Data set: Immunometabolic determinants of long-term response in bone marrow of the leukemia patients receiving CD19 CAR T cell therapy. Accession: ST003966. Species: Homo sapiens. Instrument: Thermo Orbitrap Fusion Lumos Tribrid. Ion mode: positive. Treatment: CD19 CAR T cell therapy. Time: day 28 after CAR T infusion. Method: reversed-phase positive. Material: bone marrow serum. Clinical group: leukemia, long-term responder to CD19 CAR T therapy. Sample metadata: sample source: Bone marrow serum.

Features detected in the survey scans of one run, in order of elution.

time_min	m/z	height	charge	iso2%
10.13	123.0804	2.8e6	-	-
10.13	528.3086	2.3e6	-	-
10.13	658.9659	6.2e5	2	-
10.13	149.0233	2.0e6	-	-
10.13	284.9110	1.6e6	-	-
10.13	279.1590	1.5e6	-	-
10.13	368.4250	1.3e6	-	-
10.13	288.6337	1.1e6	-	-
10.13	636.9524	6.4e5	-	-
10.13	311.6618	5.6e5	-	-
10.14	645.4657	4.1e6	2	-
10.14	740.5257	2.5e6	2	-
10.14	113.0166	2.3e6	-	-
10.14	541.8923	9.8e5	2	-
10.14	101.0114	9.2e5	-	-
10.14	563.4028	7.2e5	3	-
10.14	809.5886	6.8e5	-	-
10.14	552.8833	6.0e5	-	-
10.14	835.5872	6.0e5	-	-
10.14	429.3726	5.8e5	-	-
10.14	297.2426	5.6e5	-	-
10.15	300.6337	4.3e6	-	-
10.15	892.6560	1.8e6	1	-
10.15	566.3211	1.5e6	1	-
10.15	184.0734	9.9e5	-	-
10.15	455.3454	7.9e5	-	-
10.15	600.2590	7.3e5	-	-
10.15	352.5944	6.1e5	-	-
10.15	572.3006	5.9e5	-	-
10.16	301.1331	4.1e6	2	-
10.16	601.2578	2.2e6	1	-
10.16	572.7996	7.6e5	-	-
10.16	687.9120	5.6e5	-	-
10.17	813.5730	7.7e5	-	-
10.17	548.7280	7.0e5	-	-
10.17	646.9714	5.6e5	-	-
10.18	261.2424	1.3e6	-	-
10.18	283.2246	7.1e5	-	-
10.18	371.2769	6.2e5	-	-
10.19	178.2891	2.7e6	-	-
10.19	366.3213	1.8e6	1	-
10.19	276.6226	1.1e6	-	-
10.19	777.2325	1.1e6	-	-
10.19	614.9398	9.0e5	-	-
10.19	132.5312	6.4e5	-	-
10.20	623.4526	4.0e6	2	-
10.20	528.3922	3.3e6	2	-
10.20	123.0804	2.9e6	-	-
10.20	718.5126	2.6e6	2	-
10.20	313.2739	1.1e6	-	-
10.20	511.2106	1.1e6	-	-
10.20	702.5360	1.0e6	-	-
10.20	786.5934	7.7e5	-	-
10.21	480.3083	1.6e6	-	-
10.21	791.5598	1.1e6	-	-
10.21	395.2770	1.0e6	-	-
10.21	101.0115	9.5e5	-	-
10.21	697.5028	8.1e5	-	-
10.21	339.2893	6.4e5	-	-
10.22	141.9936	2.1e6	-	-
10.22	167.9864	5.7e5	-	-
10.23	156.9906	2.7e6	-	-
10.23	848.6297	1.8e6	1	-
10.23	814.0744	7.2e5	-	-
10.23	371.2945	7.0e5	-	-
10.24	696.4997	2.9e6	2	-
10.24	776.2319	1.3e6	-	-
10.24	291.8900	8.3e5	-	-
10.24	778.2316	7.8e5	-	-
10.24	519.8792	6.6e5	-	-
10.24	228.2324	5.7e5	-	-
10.25	601.4397	3.5e6	2	-
10.25	123.0804	3.2e6	-	-
10.25	782.5687	3.0e6	-	-
10.25	113.0166	2.3e6	-	-
10.25	101.5087	2.3e6	-	-
10.25	406.7406	1.9e6	-	-
10.25	877.4878	9.1e5	-	-
10.25	592.9264	8.5e5	-	-
10.25	814.6874	5.9e5	-	-
10.26	506.3794	2.4e6	2	-
10.26	208.0153	1.3e6	-	-
10.26	140.9911	1.1e6	-	-
10.26	792.0617	9.9e5	-	-
10.26	588.3741	7.5e5	-	-
10.26	497.8661	6.4e5	-	-
10.26	687.9864	5.8e5	2	-
10.26	419.2408	5.2e5	-	-
10.27	355.2842	3.4e6	-	-
10.27	122.0964	2.1e6	-	-
10.27	395.2771	2.0e6	-	-
10.27	473.3630	9.0e5	-	-
10.27	675.4112	8.9e5	-	-
10.27	101.0114	8.1e5	-	-
10.27	507.3829	5.3e5	-	-
10.28	674.4866	2.5e6	2	-
10.28	349.2949	2.3e6	-	-
10.28	579.4265	2.2e6	2	-
10.28	576.7589	1.3e6	-	-
10.28	769.5466	1.2e6	2	-
10.28	394.3528	8.8e5	-	-
10.28	337.2738	7.7e5	-	-
10.28	613.2341	7.4e5	1	-
10.28	125.9722	5.3e5	-	-
10.28	582.4148	5.2e5	-	-
10.29	548.2999	4.3e6	-	-
10.29	801.5826	3.4e6	-	-
10.29	799.5669	3.2e6	-	-
10.29	178.2884	2.9e6	-	-
10.29	780.5527	1.7e6	-	-
10.29	340.0952	1.6e6	-	-
10.29	676.4126	1.4e6	-	-
10.29	165.9909	1.3e6	-	-
10.29	622.2648	1.2e6	1	-
10.29	290.6302	9.3e5	-	-
10.29	653.4765	7.0e5	-	-
10.29	935.5768	6.8e5	-	-
10.29	807.9658	5.8e5	-	-
10.30	1039.6714	3.5e6	1	27
10.30	340.5943	2.1e6	2	-
10.30	808.4656	1.4e6	2	-
10.30	804.6041	1.3e6	-	-
10.30	407.7405	1.2e6	-	-
10.30	339.5960	1.0e6	-	-
10.30	502.3300	9.4e5	1	-
10.30	240.0997	6.8e5	-	-
10.30	287.6337	5.7e5	-	-
10.31	115.9640	4.1e6	-	-
10.31	482.3239	3.5e6	1	-
10.31	100.0141	1.5e6	-	-
10.31	747.5339	1.4e6	2	-
10.31	726.1868	8.7e5	1	-
10.31	570.9131	6.5e5	-	-
10.31	667.9143	5.5e5	-	-
10.32	757.5570	3.2e6	-	-
10.32	675.9121	1.9e6	1	-
10.32	826.5939	1.9e6	-	-
10.32	530.3247	1.2e6	-	-
10.32	577.7581	1.2e6	-	-
10.32	766.5303	8.1e5	-	-
10.32	725.1881	7.4e5	-	-
10.32	810.5570	6.5e5	-	-
10.33	772.5481	2.4e6	-	-
10.33	113.0167	2.4e6	-	-
10.33	796.5462	1.7e6	-	-
10.33	725.5208	1.7e6	2	-
10.33	802.5868	1.1e6	-	-
10.33	419.2416	6.9e5	-	-
10.33	878.4892	5.4e5	-	-
10.33	842.5921	5.3e5	-	-
10.34	557.4134	2.0e6	2	-
10.34	652.4737	1.9e6	2	-
10.34	813.6841	1.0e6	-	-
10.34	722.5035	1.0e6	-	-
10.34	950.6981	8.0e5	1	-
10.34	387.1411	7.9e5	-	-
10.34	999.6407	5.5e5	-	-
10.34	624.2617	5.2e5	-	-
10.35	123.0804	3.2e6	-	-
10.35	178.2877	3.2e6	-	-
10.35	227.2008	2.7e6	-	-
10.35	269.1170	1.5e6	2	-
10.35	512.5036	1.4e6	-	-
10.35	355.2455	1.4e6	-	-
10.35	268.6178	1.2e6	-	-
10.35	484.3662	1.2e6	-	-
10.35	537.2267	1.1e6	-	-
10.35	350.2901	1.0e6	-	-
10.35	536.2282	8.6e5	-	-
10.35	378.3212	7.4e5	-	-
10.36	570.3554	3.0e6	1	-
10.36	255.0839	2.3e6	-	-
10.36	391.2841	5.5e5	-	-
10.37	678.4777	1.0e6	1	-
10.37	408.2411	6.7e5	-	-
10.38	634.4521	1.2e6	1	-
10.38	114.0165	7.9e5	-	-
10.38	906.6711	6.2e5	-	-
10.39	100.0138	2.3e6	-	-
10.39	630.4605	1.7e6	-	-
10.39	590.4263	1.6e6	1	-
10.39	703.5080	9.6e5	-	-
10.40	339.2893	2.0e6	1	-
10.40	546.4001	1.5e6	1	-
10.40	384.3473	9.8e5	-	-
10.40	102.5085	7.6e5	-	-
10.41	178.2903	2.6e6	-	-
10.41	550.8154	1.4e6	2	-
10.41	321.2789	1.0e6	-	-
10.41	608.4477	1.5e6	-	-
10.41	502.3740	1.4e6	1	-
10.41	535.4001	1.3e6	2	-
10.41	403.1365	1.2e6	-	-
10.41	630.9625	1.1e6	2	-
10.41	458.3477	8.3e5	-	-
10.41	420.2471	6.5e5	2	-
10.41	463.3419	5.4e5	-	-
10.42	101.0115	9.8e5	-	-
10.42	405.1520	8.6e5	-	-
10.42	814.6874	7.1e5	-	-
